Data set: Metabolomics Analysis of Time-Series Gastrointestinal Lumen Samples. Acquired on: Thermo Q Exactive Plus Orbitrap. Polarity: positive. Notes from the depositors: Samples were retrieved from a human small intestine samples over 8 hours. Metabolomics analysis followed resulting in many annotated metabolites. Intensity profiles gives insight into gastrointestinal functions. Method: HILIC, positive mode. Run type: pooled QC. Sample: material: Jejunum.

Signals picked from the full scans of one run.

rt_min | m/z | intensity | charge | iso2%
12.63 | 60.0447 | 7.2e5 | - | -
12.63 | 95.0494 | 7.2e5 | - | -
12.64 | 116.1073 | 6.3e5 | - | -
12.65 | 88.1123 | 6.3e5 | - | -
12.66 | 75.1000 | 1.1e6 | - | -
12.66 | 60.0447 | 1.1e6 | - | -
12.66 | 119.0688 | 3.0e5 | - | -
12.67 | 90.0916 | 1.9e6 | - | -
12.67 | 115.1233 | 5.3e5 | - | -
12.69 | 95.0494 | 7.2e5 | - | -
12.70 | 77.0386 | 2.1e6 | 1 | -
12.70 | 135.1019 | 8.5e5 | - | -
12.70 | 114.0917 | 6.8e5 | - | -
12.72 | 134.1179 | 3.8e5 | - | -
12.72 | 100.1123 | 3.5e5 | - | -
12.72 | 214.1011 | 1.2e6 | - | -
12.73 | 77.0387 | 2.1e6 | - | -
12.73 | 90.0916 | 1.9e6 | - | -
12.73 | 95.0494 | 6.8e5 | - | -
12.74 | 88.0760 | 2.6e6 | - | -
12.74 | 60.0448 | 8.4e5 | - | -
12.76 | 60.0447 | 6.9e5 | - | -
12.76 | 101.0793 | 5.8e5 | - | -
12.76 | 75.0999 | 1.1e6 | - | -
12.77 | 114.0917 | 6.7e5 | - | -
12.77 | 214.0300 | 5.9e5 | - | -
12.79 | 102.1280 | 2.8e6 | - | -
12.79 | 75.1000 | 1.2e6 | - | -
12.79 | 214.1016 | 1.2e6 | - | -
12.79 | 95.0494 | 7.3e5 | - | -
12.81 | 60.0447 | 8.4e5 | - | -
12.81 | 83.0606 | 5.3e5 | - | -
12.81 | 142.0041 | 2.6e5 | - | -
12.82 | 90.0916 | 1.6e6 | - | -
12.82 | 214.0347 | 7.2e5 | - | -
12.82 | 214.1436 | 3.7e5 | - | -
12.85 | 77.0386 | 2.2e6 | - | -
12.85 | 135.1019 | 8.5e5 | - | -
12.86 | 115.1233 | 5.4e5 | - | -
12.86 | 122.0968 | 1.1e6 | - | -
